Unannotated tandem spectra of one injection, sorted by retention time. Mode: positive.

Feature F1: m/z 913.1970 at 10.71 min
167.0586 [11]
200.9555 [21]
216.9229 [20]
223.0660 [22]
224.0579 [11]
226.9522 [69]
285.0070 [16]
299.0626 [16]
301.0547 [21]
352.8834 [11]
355.0667 [33]
356.0627 [34]
357.0694 [29]
359.0221 [17]
360.0300 [22]
361.0296 [14]
371.1089 [26]
372.0970 [13]
373.0940 [20]
374.0950 [11]
429.0758 [11]
430.0859 [15]
430.9299 [15]
437.1784 [13]
446.1187 [11]
587.5432 [20]
911.2121 [11]
913.1988 [1000]

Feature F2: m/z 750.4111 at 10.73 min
158.9643 [148]
200.9494 [59]
203.0492 [65]
216.9249 [308]
218.9044 [53]
218.9249 [62]
226.9497 [490]
243.9414 [76]
244.9916 [51]
270.9702 [161]
294.9494 [56]
321.1399 [79]
323.1586 [73]
336.9187 [63]
354.8912 [59]
418.9336 [57]
421.2296 [183]
462.8658 [59]
544.9781 [52]
693.3124 [82]
693.3492 [57]
709.2596 [110]
709.3846 [1000]
710.2762 [108]
710.3787 [643]
711.3829 [552]
712.3843 [311]
713.3866 [83]

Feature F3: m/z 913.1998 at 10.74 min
158.9669 [13]
200.9516 [6]
223.0640 [12]
225.0550 [11]
226.0447 [7]
226.9528 [26]
285.0070 [7]
297.0835 [8]
298.0264 [6]
299.0194 [8]
299.0628 [17]
300.0660 [9]
336.9200 [7]
355.0702 [30]
356.0735 [24]
357.0643 [27]
359.0355 [13]
360.0100 [7]
360.0320 [8]
361.0227 [9]
362.9214 [7]
371.0977 [15]
372.1029 [17]
373.0887 [10]
375.0765 [7]
430.0891 [10]
431.0868 [7]
913.2017 [1000]

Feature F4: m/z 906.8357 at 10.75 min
158.9615 [138]
223.0668 [107]
225.0454 [77]
226.9525 [1000]
285.0033 [42]
294.9371 [147]
297.0870 [68]
299.0635 [295]
341.0317 [47]
355.0691 [521]
356.0683 [159]
357.0740 [50]
359.0313 [193]
360.0174 [42]
361.0284 [58]
362.8630 [51]
362.9276 [457]
363.9261 [45]
371.1030 [189]
372.1074 [111]
373.0835 [133]
374.0793 [43]
429.0902 [113]
430.9164 [368]
445.1238 [58]
498.9073 [62]
566.8945 [65]
905.2962 [51]

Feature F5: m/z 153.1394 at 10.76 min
96.0833 [160]
98.0878 [94]
111.0935 [47]
125.1074 [113]
153.1402 [1000]

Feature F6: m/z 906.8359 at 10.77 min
158.9667 [142]
223.0658 [97]
225.0376 [53]
226.9522 [1000]
285.0157 [53]
294.9383 [177]
297.0821 [58]
299.0629 [228]
300.0659 [52]
355.0696 [299]
356.0691 [104]
359.0251 [98]
361.0288 [57]
362.9252 [342]
371.0666 [41]
371.1015 [158]
373.0795 [46]
429.0927 [126]
430.0910 [47]
430.9198 [248]
905.3074 [48]

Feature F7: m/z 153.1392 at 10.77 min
96.0757 [63]
97.0774 [60]
111.0928 [112]
122.0925 [45]
125.1117 [105]
153.1378 [1000]

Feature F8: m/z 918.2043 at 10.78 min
158.9678 [67]
226.9532 [151]
914.0743 [89]
914.2006 [511]
915.2005 [1000]
916.2037 [774]

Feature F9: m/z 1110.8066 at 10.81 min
135.0058 [75]
158.9662 [224]
162.9814 [58]
176.0643 [76]
226.9526 [791]
270.9694 [109]
294.9470 [63]
298.0064 [83]
336.9262 [87]
352.9037 [60]
362.8744 [69]
362.9211 [521]
363.9009 [72]
369.8358 [65]
380.9380 [76]
420.8497 [83]
430.9132 [1000]
431.9006 [64]
472.9085 [60]
498.8997 [393]
499.8189 [59]
500.9083 [61]
566.7494 [60]
566.8903 [467]
634.7614 [69]
634.8745 [296]
702.8692 [213]
770.8468 [61]

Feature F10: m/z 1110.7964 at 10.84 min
158.9637 [230]
200.9449 [79]
216.9210 [94]
226.8839 [65]
226.9529 [1000]
270.9663 [92]
294.9062 [59]
294.9373 [188]
349.2088 [76]
362.8779 [66]
362.9219 [651]
363.9435 [99]
396.8789 [65]
404.9209 [83]
430.9145 [660]
431.9013 [99]
498.8539 [118]
498.8995 [578]
499.8894 [88]
500.8918 [93]
566.8404 [155]
566.8872 [296]
634.8798 [290]
702.8621 [103]
703.8722 [76]
770.8521 [122]
838.8328 [64]
838.8854 [67]

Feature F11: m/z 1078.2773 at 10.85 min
135.0016 [24]
158.9644 [111]
200.9511 [36]
216.9281 [31]
226.9532 [190]
270.9806 [56]
294.9258 [45]
336.9118 [33]
336.9574 [25]
355.0741 [72]
358.0624 [26]
359.0339 [25]
360.0152 [27]
362.9084 [35]
362.9352 [53]
372.1021 [29]
394.8854 [27]
430.9205 [92]
431.0897 [49]
445.1370 [24]
464.9140 [35]
498.9168 [27]
532.8831 [41]
598.8600 [32]
600.9883 [26]
634.8685 [27]
668.8465 [37]
1078.2777 [1000]

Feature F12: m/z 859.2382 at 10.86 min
130.9928 [56]
135.0063 [182]
158.9609 [84]
216.9268 [66]
226.9522 [1000]
243.9417 [199]
244.9420 [87]
244.9749 [87]
270.9638 [65]
270.9866 [54]
301.1321 [61]
312.0423 [59]
313.0028 [92]
329.0104 [54]
336.9382 [67]
352.8990 [87]
362.9193 [141]
379.9223 [70]
380.9474 [103]
380.9901 [54]
447.9062 [66]
450.9779 [65]
453.8814 [59]
462.8779 [58]
518.9727 [73]
520.9788 [57]
666.4813 [74]
859.2323 [665]

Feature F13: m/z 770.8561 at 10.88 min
158.9650 [189]
226.9510 [1000]
294.9361 [54]
362.9253 [160]
430.9143 [111]

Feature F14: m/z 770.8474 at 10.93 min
158.9642 [198]
226.9514 [1000]
227.9526 [60]
294.9299 [90]
362.9256 [202]
430.9138 [46]

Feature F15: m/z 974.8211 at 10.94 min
158.9675 [49]
226.9502 [711]
227.9534 [49]
294.9401 [111]
301.1437 [108]
302.1372 [47]
349.0362 [47]
362.9257 [571]
430.8340 [53]
430.9102 [1000]
431.8983 [86]
432.9160 [52]
498.8022 [53]
498.8954 [431]
499.9062 [78]
500.8932 [48]
566.8807 [291]
567.8857 [54]
568.8849 [54]
634.8768 [133]
635.8686 [48]
645.5464 [101]
702.8687 [157]
703.8786 [53]
770.8447 [255]
838.8566 [63]
973.0857 [87]
973.1545 [318]

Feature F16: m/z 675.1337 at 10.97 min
200.9538 [309]
226.9503 [170]
270.9755 [143]
336.8991 [45]
336.9374 [127]
349.0577 [1000]
350.0584 [243]
351.0496 [51]

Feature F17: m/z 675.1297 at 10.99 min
134.0124 [43]
135.0023 [157]
200.9516 [412]
226.9510 [140]
270.9729 [96]
336.9238 [43]
349.0604 [1000]
350.0455 [135]
367.0720 [66]

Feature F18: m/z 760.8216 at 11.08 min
158.9664 [173]
167.0555 [430]
169.0571 [85]
184.0682 [95]
200.9587 [109]
216.9238 [380]
225.0420 [276]
226.9503 [586]
239.0941 [582]
240.0942 [145]
285.0084 [114]
294.9298 [137]
299.0616 [1000]
300.0366 [115]
300.0664 [349]
301.0544 [190]
302.0434 [104]
344.9819 [109]
355.0710 [194]
356.0739 [235]
359.0298 [537]
360.0240 [185]
362.9338 [107]
415.0323 [180]
416.0431 [113]
429.0908 [140]
430.0882 [86]
503.0964 [110]

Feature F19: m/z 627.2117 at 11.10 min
158.9657 [83]
176.0567 [47]
216.9294 [95]
218.9214 [61]
226.9524 [161]
300.1970 [43]
301.0715 [66]
301.1407 [1000]
302.1475 [260]
349.0524 [131]
350.0587 [43]

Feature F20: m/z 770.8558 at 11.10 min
158.9641 [170]
226.9516 [1000]
227.9451 [43]
294.9328 [72]
362.9230 [119]
430.9114 [59]

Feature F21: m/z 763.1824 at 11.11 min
158.9641 [29]
167.0536 [99]
168.0562 [26]
216.9218 [38]
225.0451 [71]
226.0453 [28]
226.9500 [99]
227.0362 [37]
239.0937 [76]
240.0948 [28]
241.0950 [40]
299.0597 [122]
300.0615 [68]
301.0592 [115]
344.9748 [23]
346.9729 [22]
355.0726 [34]
359.0221 [83]
360.0253 [54]
361.0253 [58]
415.0414 [39]
416.0489 [27]
417.0346 [56]
429.0867 [22]
431.0907 [31]
504.1047 [26]
505.1089 [22]
763.1799 [1000]

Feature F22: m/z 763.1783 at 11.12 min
167.0563 [71]
168.0552 [19]
169.0518 [15]
216.9221 [18]
225.0433 [39]
226.9488 [52]
239.0960 [62]
240.0986 [22]
241.0876 [19]
299.0609 [95]
300.0633 [65]
301.0580 [77]
355.0737 [25]
356.0675 [20]
357.0652 [17]
359.0311 [62]
360.0284 [37]
361.0215 [46]
362.0252 [19]
362.9305 [16]
416.0272 [24]
417.0385 [30]
429.0753 [16]
430.0902 [17]
431.0924 [20]
504.1122 [15]
505.1093 [16]
763.1799 [1000]

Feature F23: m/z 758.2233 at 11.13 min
149.0444 [75]
167.0561 [426]
221.0816 [69]
225.0418 [336]
226.0424 [58]
226.9526 [109]
239.0940 [494]
240.0964 [82]
281.0506 [116]
285.0128 [112]
299.0610 [1000]
300.0598 [200]
301.0580 [178]
341.0171 [59]
344.9716 [96]
355.0664 [220]
356.0706 [96]
357.0717 [54]
359.0285 [556]
360.0275 [175]
361.0283 [112]
415.0392 [237]
416.0369 [97]
417.0250 [66]
429.0886 [172]
430.0874 [104]
503.1078 [89]
504.1062 [59]

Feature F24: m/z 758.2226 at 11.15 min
149.0451 [81]
167.0553 [485]
225.0417 [332]
226.0417 [59]
226.9496 [117]
239.0955 [461]
240.0940 [102]
281.0496 [104]
285.0108 [89]
299.0596 [1000]
300.0616 [268]
301.0598 [127]
303.0199 [47]
341.0140 [53]
344.9748 [124]
355.0695 [295]
356.0685 [76]
357.0670 [54]
359.0261 [585]
360.0246 [167]
361.0255 [125]
415.0334 [258]
416.0355 [121]
417.0320 [48]
429.0855 [136]
430.0817 [47]
503.1040 [79]
504.1092 [50]

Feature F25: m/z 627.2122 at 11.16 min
158.9653 [92]
200.9400 [49]
216.9207 [78]
218.9196 [132]
226.9488 [192]
299.1812 [45]
301.1378 [1000]
302.1375 [106]
349.0533 [134]
494.2934 [44]

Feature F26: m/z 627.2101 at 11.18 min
135.0071 [44]
158.9594 [110]
200.9502 [76]
216.9167 [79]
218.9127 [54]
226.9489 [206]
299.1645 [49]
301.0710 [86]
301.1359 [1000]
302.1106 [120]
302.1412 [237]
303.1496 [47]
349.0561 [232]

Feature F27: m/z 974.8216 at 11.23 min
158.9637 [67]
226.9517 [1000]
227.9522 [42]
294.9395 [128]
362.9276 [499]
363.9338 [56]
430.9153 [402]
498.9005 [120]
566.8926 [51]
634.8827 [46]
757.2404 [41]
973.1536 [48]

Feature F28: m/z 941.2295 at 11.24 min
134.0164 [50]
141.0939 [53]
158.9651 [162]
175.9608 [60]
226.9501 [1000]
227.9485 [85]
241.0899 [50]
270.9809 [165]
294.9340 [132]
326.8901 [69]
328.0203 [62]
336.9143 [63]
349.0595 [57]
359.0775 [51]
362.8551 [53]
362.9253 [317]
392.8612 [58]
404.9083 [71]
406.9704 [78]
430.9170 [313]
431.9147 [87]
494.1999 [53]
498.8922 [88]
566.8556 [51]
702.8607 [56]
770.8489 [50]
804.5579 [50]
939.1647 [52]

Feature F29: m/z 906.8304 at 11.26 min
158.9601 [66]
226.9510 [1000]
294.9354 [156]
362.8656 [45]
362.9219 [401]
430.9106 [380]
498.9056 [92]
905.2048 [62]

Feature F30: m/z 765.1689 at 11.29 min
135.0027 [109]
158.9639 [155]
191.0400 [43]
200.9500 [159]
216.9147 [86]
218.9177 [98]
226.9470 [521]
230.9959 [50]
239.0929 [63]
270.9645 [50]
294.9285 [82]
300.0678 [49]
312.0361 [59]
349.0671 [42]
356.0804 [45]
374.9160 [48]
420.8778 [51]
422.9054 [49]
430.8654 [45]
437.1879 [154]
762.9866 [43]
763.1667 [1000]
765.1710 [439]

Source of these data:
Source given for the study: animalia
MS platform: maXis
Preparation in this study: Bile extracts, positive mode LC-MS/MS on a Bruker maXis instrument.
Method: positive mode LC-MS/MS, maXis
Material: bile
Dataset: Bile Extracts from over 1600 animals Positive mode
